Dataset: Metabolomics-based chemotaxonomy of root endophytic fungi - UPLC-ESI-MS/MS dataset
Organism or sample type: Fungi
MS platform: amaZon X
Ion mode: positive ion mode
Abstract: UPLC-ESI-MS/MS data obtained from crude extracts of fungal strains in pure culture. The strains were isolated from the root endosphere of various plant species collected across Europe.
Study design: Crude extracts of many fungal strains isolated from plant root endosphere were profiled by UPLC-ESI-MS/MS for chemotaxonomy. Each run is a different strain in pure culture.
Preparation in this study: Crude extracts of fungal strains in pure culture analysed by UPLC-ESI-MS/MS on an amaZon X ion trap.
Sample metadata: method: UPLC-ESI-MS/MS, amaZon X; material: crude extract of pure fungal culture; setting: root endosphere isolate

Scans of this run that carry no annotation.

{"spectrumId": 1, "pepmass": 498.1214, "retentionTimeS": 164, "mzs": [308.8791, 318.7716, 321.1694, 337.8835, 338.1803, 339.1790, 344.3520, 345.3036, 401.1468, 451.0367, 452.1310, 453.0170, 461.9881, 464.3680], "intensities": [37, 40, 29, 26, 34, 28, 28, 32, 31, 35, 35, 100, 27, 26]}

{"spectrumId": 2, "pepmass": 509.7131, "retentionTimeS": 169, "mzs": [315.0209, 315.9935, 332.9918, 349.1316, 350.0556, 428.0992, 430.0990, 446.1017, 448.1315, 456.0722, 474.1224, 475.1002, 490.0406, 492.1173], "intensities": [49, 14, 26, 14, 28, 16, 42, 17, 16, 28, 90, 33, 33, 100]}

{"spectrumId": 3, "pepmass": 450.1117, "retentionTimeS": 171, "mzs": [295.8971, 339.9990, 357.9214, 366.0843, 375.0218, 385.0861, 385.9326, 387.0613, 396.0104, 404.0427, 412.6505, 430.0376, 430.9807, 432.0745], "intensities": [39, 58, 47, 46, 41, 40, 42, 44, 100, 46, 51, 68, 93, 56]}

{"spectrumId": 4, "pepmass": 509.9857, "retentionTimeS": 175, "mzs": [314.9603, 325.0842, 333.0726, 350.0481, 413.0004, 428.1550, 456.1481, 472.0981, 474.1131, 475.0800, 476.0616, 485.4907, 490.0232, 493.1807], "intensities": [48, 23, 23, 28, 31, 25, 22, 33, 100, 33, 29, 26, 53, 22]}

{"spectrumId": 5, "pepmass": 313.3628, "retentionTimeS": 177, "mzs": [109.0649, 135.1779, 138.9930, 144.9562, 176.9877, 188.0710, 206.0844, 215.2718, 239.8032, 248.0477, 256.1151, 296.1024, 297.7093, 298.9807], "intensities": [9, 14, 10, 9, 100, 14, 13, 9, 9, 12, 11, 11, 8, 15]}

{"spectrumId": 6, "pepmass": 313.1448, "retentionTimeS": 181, "mzs": [107.1433, 133.1409, 144.9730, 177.0124, 187.9363, 190.1780, 227.1163, 257.1381, 277.0466, 281.1152, 293.8968, 294.1090, 295.1448, 296.2126], "intensities": [14, 16, 69, 100, 31, 14, 28, 29, 15, 15, 17, 24, 23, 15]}

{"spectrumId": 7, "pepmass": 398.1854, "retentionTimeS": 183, "mzs": [147.1290, 186.1468, 228.9939, 253.1649, 262.9927, 271.1272, 310.0829, 327.2428, 354.1357, 363.2735, 369.0652, 378.2387, 379.1592, 383.1483], "intensities": [47, 48, 36, 62, 33, 71, 65, 47, 44, 75, 55, 100, 36, 56]}

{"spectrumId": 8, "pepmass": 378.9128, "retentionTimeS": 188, "mzs": [157.0198, 159.1110, 171.0720, 172.0656, 197.1121, 239.2420, 251.1068, 252.0903, 253.1135, 261.7196, 317.0261, 359.0996, 361.1446, 361.9097], "intensities": [82, 76, 69, 32, 38, 40, 44, 52, 71, 40, 32, 46, 100, 41]}

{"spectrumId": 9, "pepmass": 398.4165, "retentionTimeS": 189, "mzs": [134.0627, 164.9906, 253.9908, 271.1401, 276.0534, 282.8129, 302.9832, 310.2473, 327.3342, 338.2093, 340.1400, 364.3421, 371.6781, 379.9240], "intensities": [86, 94, 53, 49, 72, 53, 62, 85, 44, 46, 79, 45, 49, 100]}

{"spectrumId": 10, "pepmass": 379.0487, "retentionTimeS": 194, "mzs": [135.1280, 145.0796, 159.1509, 171.1318, 185.0080, 211.1716, 251.1164, 252.2471, 253.1669, 267.0725, 293.2041, 361.1242, 361.3337, 362.0219], "intensities": [34, 47, 100, 99, 38, 36, 51, 40, 90, 48, 40, 67, 35, 41]}

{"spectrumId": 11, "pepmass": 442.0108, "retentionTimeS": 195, "mzs": [283.2094, 310.1238, 378.0816, 381.8606, 383.0661, 407.0842, 408.0482, 420.4210, 421.8643, 422.4916, 423.0352, 424.0548, 425.2129, 431.8034], "intensities": [27, 51, 36, 35, 70, 43, 61, 29, 54, 34, 57, 29, 100, 39]}

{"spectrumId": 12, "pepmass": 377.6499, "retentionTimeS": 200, "mzs": [155.0579, 159.1484, 171.0810, 199.1167, 225.1715, 251.0882, 252.1727, 253.1551, 295.2293, 315.9910, 346.7272, 358.1028, 359.1856, 361.1750], "intensities": [51, 89, 61, 29, 27, 100, 30, 65, 26, 27, 36, 37, 30, 26]}

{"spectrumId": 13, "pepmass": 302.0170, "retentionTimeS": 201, "mzs": [173.0531, 192.9106, 227.0356, 239.9552, 241.0246, 242.0762, 258.9709, 267.1484, 271.0085, 271.9377, 281.8992, 283.0869, 284.0752, 285.0724], "intensities": [5, 5, 5, 6, 29, 7, 5, 4, 100, 13, 7, 38, 12, 11]}

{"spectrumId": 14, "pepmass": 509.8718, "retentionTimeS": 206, "mzs": [247.9366, 283.1340, 325.9489, 389.9849, 423.0183, 443.9940, 445.0493, 462.0335, 463.0549, 466.9199, 477.0179, 490.0410, 491.9940, 492.9795], "intensities": [9, 9, 11, 22, 23, 48, 72, 58, 11, 17, 11, 20, 100, 35]}

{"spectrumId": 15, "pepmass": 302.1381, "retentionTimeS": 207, "mzs": [166.9710, 241.0610, 242.9907, 246.2091, 246.9991, 270.1157, 271.0213, 271.9594, 272.9538, 282.1490, 283.1423, 283.8942, 284.2386, 285.2520], "intensities": [6, 9, 12, 6, 10, 6, 15, 6, 10, 8, 100, 17, 14, 10]}

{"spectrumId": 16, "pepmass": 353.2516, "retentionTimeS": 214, "mzs": [149.0352, 208.0341, 219.0412, 223.0590, 224.0910, 233.0320, 237.0663, 238.0018, 239.0280, 293.0262, 307.0686, 321.0350, 335.0727, 336.0460], "intensities": [5, 11, 4, 30, 3, 4, 3, 100, 12, 22, 8, 8, 72, 16]}

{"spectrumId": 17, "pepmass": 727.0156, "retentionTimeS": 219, "mzs": [359.0314, 375.0277, 376.0589, 610.9781, 662.0660, 662.9662, 665.0602, 681.9844, 688.9216, 690.9393, 692.0529, 706.9529, 708.9271, 709.9332], "intensities": [12, 100, 24, 6, 10, 6, 13, 7, 15, 7, 5, 8, 13, 7]}

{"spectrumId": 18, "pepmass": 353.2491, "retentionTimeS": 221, "mzs": [149.0446, 176.0437, 205.0499, 207.9948, 219.1010, 223.0210, 223.9951, 238.0182, 239.0750, 293.0043, 322.0151, 334.0690, 335.0462, 336.0142], "intensities": [7, 6, 6, 12, 8, 36, 7, 100, 17, 27, 7, 7, 78, 22]}

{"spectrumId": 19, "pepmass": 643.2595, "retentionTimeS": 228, "mzs": [312.0848, 333.0211, 334.0514, 347.9409, 520.1207, 537.0026, 538.0482, 555.0201, 556.0184, 607.0031, 624.0272, 625.0748, 625.9717, 626.9940], "intensities": [9, 65, 17, 10, 9, 41, 12, 100, 26, 17, 23, 29, 16, 11]}

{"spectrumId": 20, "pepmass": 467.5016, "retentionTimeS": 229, "mzs": [317.1155, 334.1164, 361.9251, 377.2205, 389.2360, 405.0725, 405.2575, 420.2003, 423.1569, 435.0385, 448.1221, 449.1621, 450.1162, 451.4632], "intensities": [33, 34, 30, 31, 33, 38, 33, 29, 100, 42, 58, 89, 65, 30]}

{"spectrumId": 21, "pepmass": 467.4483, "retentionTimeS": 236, "mzs": [317.1486, 335.0510, 369.0293, 405.0802, 407.0103, 421.8974, 423.1572, 430.0414, 448.2226, 448.9801, 449.2309, 450.1231, 451.1915, 458.4905], "intensities": [42, 37, 31, 48, 30, 42, 100, 34, 49, 36, 41, 47, 44, 44]}

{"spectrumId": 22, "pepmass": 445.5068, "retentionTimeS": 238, "mzs": [133.0764, 145.1175, 177.0199, 189.0598, 215.1016, 221.0547, 239.0983, 251.0824, 295.1166, 339.1199, 357.1729, 401.1502, 402.1586, 427.2219], "intensities": [100, 25, 78, 50, 37, 33, 53, 30, 38, 30, 62, 90, 29, 43]}

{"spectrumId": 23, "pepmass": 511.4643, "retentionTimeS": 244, "mzs": [199.0227, 307.0529, 396.0238, 402.1157, 447.0219, 449.1462, 450.1728, 467.1918, 474.8662, 483.0795, 491.8247, 492.1801, 493.2357, 494.0208], "intensities": [21, 18, 21, 31, 18, 19, 18, 100, 26, 21, 19, 22, 59, 52]}

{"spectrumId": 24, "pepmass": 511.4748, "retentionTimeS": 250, "mzs": [250.1034, 357.0716, 465.1008, 466.0453, 467.2236, 468.2239, 477.0338, 481.9636, 490.3723, 491.3343, 493.1361, 493.3904, 494.0970, 495.0136], "intensities": [50, 25, 19, 23, 100, 39, 23, 31, 25, 18, 34, 26, 22, 27]}

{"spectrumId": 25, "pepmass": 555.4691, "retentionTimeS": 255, "mzs": [285.0218, 293.9289, 295.0223, 334.1781, 377.1468, 423.0634, 467.2553, 501.9905, 511.1165, 513.2265, 514.2412, 537.2469, 537.8864, 539.0010], "intensities": [19, 20, 29, 13, 19, 23, 28, 22, 100, 18, 29, 38, 19, 15]}

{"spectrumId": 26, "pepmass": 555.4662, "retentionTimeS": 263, "mzs": [249.1370, 250.1149, 329.0376, 421.0487, 471.9909, 494.9215, 511.1884, 520.0149, 523.1638, 525.0365, 537.2032, 537.9723, 539.0054, 539.1794], "intensities": [48, 38, 30, 30, 22, 37, 100, 32, 46, 33, 89, 58, 28, 23]}

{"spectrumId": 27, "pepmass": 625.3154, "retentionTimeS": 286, "mzs": [285.1025, 313.0096, 482.2845, 541.9454, 553.0042, 561.9459, 569.1893, 581.1381, 587.8895, 590.9980, 605.9308, 607.0804, 607.9816, 609.0594], "intensities": [37, 100, 39, 33, 44, 44, 36, 64, 42, 35, 67, 41, 52, 83]}

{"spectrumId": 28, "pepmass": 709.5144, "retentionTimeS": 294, "mzs": [215.0779, 241.0134, 387.1253, 403.0161, 416.0724, 635.9860, 672.0510, 676.1091, 677.0807, 678.3662, 689.2734, 690.0301, 691.0632, 693.0647], "intensities": [35, 36, 37, 33, 56, 31, 37, 30, 33, 52, 38, 89, 100, 35]}

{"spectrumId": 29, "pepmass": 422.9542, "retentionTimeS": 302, "mzs": [206.9641, 214.0848, 335.0066, 362.9108, 377.0125, 380.9626, 389.8676, 393.0294, 394.0987, 395.0612, 403.1160, 404.1028, 405.0956, 406.0165], "intensities": [10, 11, 10, 16, 11, 100, 10, 9, 9, 14, 9, 18, 14, 11]}

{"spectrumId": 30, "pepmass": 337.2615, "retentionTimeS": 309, "mzs": [132.0419, 133.0706, 159.9839, 162.0221, 174.0271, 207.0519, 217.1057, 222.0573, 223.0164, 277.0043, 291.0916, 305.0091, 319.0933, 320.0770], "intensities": [11, 6, 6, 5, 5, 22, 6, 62, 7, 12, 7, 5, 100, 16]}
